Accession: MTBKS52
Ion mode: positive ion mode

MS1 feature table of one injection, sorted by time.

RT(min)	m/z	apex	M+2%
7.22	141.960	3.8e1	-
7.22	114.972	1.6e1	-
7.23	145.937	1.3e1	-
7.23	110.521	5.1e0	-
7.23	178.993	4.1e0	-
7.24	241.897	1.3e1	-
7.25	149.953	9.1e0	-
7.26	125.988	6.1e0	-
7.27	102.035	5.1e0	-
7.29	171.995	1.1e1	-
7.30	169.980	1.6e1	-
7.30	102.128	4.1e0	-
7.30	143.051	3.0e0	-
7.31	126.963	9.1e0	-
7.31	100.012	4.1e0	-
7.32	125.969	7.1e0	-
7.33	159.965	1.4e1	-
7.33	147.965	5.1e0	-
7.35	115.965	1.3e1	-
7.35	112.961	1.3e1	-
7.35	137.962	2.3e0	-
7.36	140.998	7.0e0	-
7.37	102.507	3.0e0	-
7.37	100.961	3.0e0	-
7.38	182.979	1.7e1	-
7.38	139.989	1.7e1	-
7.38	117.967	8.1e0	-
7.42	182.990	1.5e1	-
7.42	111.521	1.4e1	-
7.42	208.944	6.1e0	-
7.42	557.181	3.0e0	-
7.42	199.989	7.1e0	-
7.42	138.978	3.0e0	-
7.43	125.988	4.1e0	-
7.43	433.122	4.1e0	-
7.45	158.007	1.6e1	-
7.45	114.974	1.5e1	-
7.45	143.958	1.3e1	-
7.45	148.964	4.1e0	-
7.46	102.092	1.2e1	-
7.47	236.942	6.1e0	-
7.47	102.010	5.1e0	-
7.47	153.987	4.1e0	-
7.47	102.130	3.0e0	-
7.48	111.985	2.4e1	-
7.48	100.509	1.7e1	-
7.48	127.966	3.0e0	-
7.48	323.092	2.4e1	-
7.49	171.146	3.0e0	-
7.50	115.969	2.0e1	-
7.50	126.963	7.1e0	-
7.50	125.968	5.1e0	-
7.50	166.140	5.1e0	-
7.51	184.979	1.4e1	-
7.53	111.988	2.9e1	-
7.53	387.166	2.1e1	-
7.53	177.127	1.8e1	-
7.54	149.139	2.4e1	-
7.54	159.121	2.0e1	-
7.54	147.119	1.7e1	-
7.54	113.018	6.1e0	-
7.55	149.134	3.1e1	-
7.55	158.007	1.7e1	-
7.55	111.518	1.1e1	-
7.55	525.125	6.1e0	-
7.55	123.124	5.1e0	-
7.56	165.134	2.6e1	-
7.56	151.109	8.1e0	-
7.56	257.237	4.1e0	-
7.57	323.081	1.9e1	-
7.57	187.957	5.8e0	-
7.58	385.174	3.8e1	-
7.58	169.979	2.3e1	-
7.58	102.019	9.1e0	-
7.59	101.065	3.0e0	-
7.59	139.988	1.3e1	-
7.60	111.524	1.7e1	-
7.60	115.972	1.4e1	-
7.62	171.999	1.3e1	-
7.62	199.985	4.1e0	-
7.63	137.135	1.8e1	-
7.63	201.006	5.1e0	-
7.63	150.142	3.0e0	-
7.64	105.075	1.3e1	-
7.64	112.965	1.4e1	-
7.64	603.345	5.4e0	-
7.64	107.084	5.1e0	-
7.65	268.086	2.3e1	-
7.65	496.207	1.1e1	-
7.66	135.120	2.3e1	-
7.66	137.130	1.8e1	-
7.66	133.102	1.4e1	-
7.66	121.105	1.1e1	-
7.66	107.093	7.0e0	-
7.66	115.076	5.1e0	-
7.67	159.971	1.1e1	-
7.67	481.299	9.1e0	-
7.68	117.962	8.1e0	-
7.69	277.217	2.2e1	-
7.70	198.167	7.1e0	-
